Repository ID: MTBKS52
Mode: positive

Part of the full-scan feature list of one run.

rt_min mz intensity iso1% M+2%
14.71 550.534 1.8e1 - -
14.71 658.631 1.0e1 - -
14.71 138.985 9.1e0 - -
14.71 652.662 9.1e0 - -
14.71 685.117 7.1e0 - -
14.71 270.094 3.2e1 - -
14.71 634.618 1.9e1 - -
14.71 552.543 1.4e1 - -
14.71 661.637 6.1e0 - -
14.72 141.980 5.2e1 - -
14.72 113.013 3.2e1 - -
14.72 522.498 1.6e1 - -
14.72 394.350 8.6e0 - -
14.73 605.560 1.0e1 - -
14.74 385.279 7.1e0 - -
14.74 575.549 6.1e0 - -
14.75 270.595 9.1e0 - -
14.75 716.244 6.1e0 - -
14.76 448.259 3.4e1 - -
14.76 245.878 3.1e1 - -
14.76 391.809 6.1e0 - -
14.76 538.534 2.2e1 - -
14.76 467.270 1.7e1 - -
14.76 443.339 1.0e1 - -
14.76 927.229 9.1e0 - -
14.76 100.958 9.1e0 - -
14.77 505.246 4.3e1 - -
14.77 101.073 2.3e1 - -
14.77 567.556 1.2e1 - -
14.77 380.332 1.2e1 - -
14.78 115.967 2.7e1 - -
14.79 112.520 3.3e1 - -
14.79 576.547 1.2e1 - -
14.79 247.883 1.1e1 - -
14.80 620.592 1.5e1 - -
14.80 504.455 1.0e1 - -
14.80 563.528 9.8e0 - -
14.80 583.579 8.1e0 - -
14.81 506.480 2.8e1 - -
14.81 507.267 1.8e1 - -
14.81 656.607 9.1e0 - -
14.81 487.366 7.1e0 - -
14.82 140.996 4.8e1 - -
14.82 539.183 4.8e1 - -
14.82 564.541 2.4e1 - -
14.82 483.266 1.0e1 - -
14.82 611.632 9.1e0 - -
14.82 158.963 1.1e1 - -
14.82 578.183 1.1e1 - -
14.82 927.220 1.1e1 - -
14.83 141.985 5.4e1 - -
14.83 496.482 2.1e1 - -
14.83 508.481 1.9e1 - -
14.83 146.982 1.6e1 - -
14.83 551.532 1.1e1 - -
14.84 505.251 4.8e1 - -
14.84 182.963 3.1e1 - -
14.84 100.010 2.5e1 - -
14.84 244.892 2.4e1 - -
14.84 552.555 2.1e1 - -
14.84 138.976 2.0e1 - -
14.84 660.620 9.1e0 - -
14.84 149.024 6.1e0 - -
14.85 270.096 2.9e1 - -
14.86 245.880 3.4e1 - -
14.86 494.812 9.1e0 - -
14.87 541.193 3.4e1 - -
14.87 608.612 2.0e1 - -
14.87 101.069 3.1e1 - -
14.87 466.263 2.2e1 - -
14.87 595.581 1.6e1 - -
14.87 593.560 1.5e1 - -
14.87 646.610 1.4e1 - -
14.88 449.253 1.4e1 - -
14.89 284.912 4.3e1 - -
14.89 165.989 2.2e1 - -
14.89 466.271 2.0e1 - -
14.89 550.541 2.0e1 - -
14.89 548.511 1.8e1 - -
14.89 154.970 1.3e1 - -
14.90 590.578 2.2e1 - -
14.90 609.616 1.2e1 - -
14.91 507.258 2.2e1 - -
14.91 113.968 1.4e1 - -
14.91 582.526 1.1e1 - -
14.91 185.986 1.0e1 - -
14.91 445.324 7.1e0 - -
14.92 182.966 4.2e1 - -
14.92 401.275 1.8e1 - -
14.92 644.625 1.8e1 - -
14.92 591.552 1.3e1 - -
14.93 532.485 1.9e1 - -
14.93 648.642 1.2e1 - -
14.93 574.528 1.3e1 - -
14.93 614.561 8.1e0 - -
14.93 427.289 6.1e0 - -
14.94 470.471 1.8e1 - -
14.94 457.357 7.1e0 - -
14.95 223.992 3.2e1 - -
14.95 523.490 1.4e1 - -
14.95 672.604 1.1e1 - -
14.96 520.479 2.3e1 - -
14.96 618.594 2.3e1 - -
14.96 270.094 2.0e1 - -
14.96 506.250 1.5e1 - -
14.97 144.985 3.4e1 - -
14.97 578.549 2.9e1 - -
14.97 506.468 2.5e1 - -
14.97 540.532 2.2e1 - -
14.97 112.085 1.1e1 - -
14.98 646.618 1.6e1 - -
14.99 245.879 4.5e1 - -
14.99 620.608 2.7e1 - -
14.99 594.597 2.2e1 - -
14.99 524.521 2.2e1 - -
15.00 597.618 1.7e1 - -
15.00 215.893 9.1e0 - -
15.01 142.989 3.5e1 - -
15.01 606.574 3.2e1 - -
15.01 510.488 2.9e1 - -
15.01 648.632 2.2e1 - -
15.02 100.012 5.2e1 - -
15.02 569.594 1.5e1 - -
15.02 542.432 8.7e0 - -
15.02 111.274 8.1e0 - -
15.03 552.545 2.6e1 - -
15.03 632.600 2.3e1 - -
15.03 537.512 2.0e1 - -
15.03 623.626 1.2e1 - -
15.04 186.982 5.2e1 - -
15.04 286.908 2.3e1 - -
15.04 621.627 1.3e1 - -
15.04 508.481 3.1e1 - -
15.04 590.561 2.1e1 - -
15.04 112.086 1.6e1 - -
15.04 542.552 1.3e1 - -
15.04 484.478 1.1e1 - -
15.05 165.990 3.5e1 - -
15.05 482.470 2.5e1 - -
15.05 602.556 1.9e1 - -
15.05 595.591 1.8e1 - -
15.05 574.524 1.6e1 - -
15.06 110.019 3.3e1 - -
15.06 564.539 2.8e1 - -
15.06 549.512 1.4e1 - -
15.06 468.402 1.4e1 - -
15.07 507.271 3.7e1 - -
15.07 606.586 3.2e1 - -
15.07 241.887 2.4e1 - -
15.07 586.543 1.8e1 - -
15.08 453.780 2.8e1 - -
15.08 467.257 1.8e1 - -
15.08 102.096 1.0e1 - -
15.09 552.536 2.9e1 - -
15.09 100.959 2.8e1 - -
15.09 634.624 2.6e1 - -
15.09 596.613 2.3e1 - -
15.09 480.446 2.2e1 - -
15.09 494.463 1.7e1 - -
15.09 543.204 1.7e1 - -
15.09 512.511 1.6e1 - -
15.09 566.546 3.5e1 - -
15.09 541.206 2.6e1 - -
15.09 648.636 2.4e1 - -
15.09 103.959 2.1e1 - -
15.09 533.484 1.1e1 - -
15.10 186.977 4.8e1 - -
15.10 507.263 3.0e1 - -
15.10 574.537 2.1e1 - -
15.10 561.505 1.1e1 - -
15.10 131.532 9.1e0 - -
15.11 117.962 3.5e1 - -
15.11 524.518 3.4e1 - -
15.11 518.471 1.8e1 - -
15.11 126.962 9.1e0 - -
15.11 187.991 7.1e0 - -
15.12 552.548 3.3e1 - -
15.12 156.990 2.6e1 - -
15.12 256.918 2.4e1 - -
15.12 137.964 1.6e1 - -
15.12 167.992 1.4e1 - -
15.13 284.908 4.6e1 - -
15.13 338.338 1.8e1 - -
15.13 509.489 1.4e1 - -
15.13 678.692 1.4e1 - -
15.13 691.679 9.8e0 - -
15.14 602.552 2.5e1 - -
15.14 622.630 2.5e1 - -
15.14 662.660 2.4e1 - -
15.14 156.995 2.1e1 - -
15.14 125.972 1.3e1 - -
15.14 443.334 9.1e0 - -
15.14 109.517 6.5e0 - -
15.15 560.522 2.4e1 - -
15.15 609.589 1.9e1 - -
15.15 102.127 1.3e1 - -
15.15 614.568 1.2e1 - -
15.15 552.548 3.3e1 - -
15.15 674.635 2.8e1 - -
15.15 539.525 1.8e1 - -
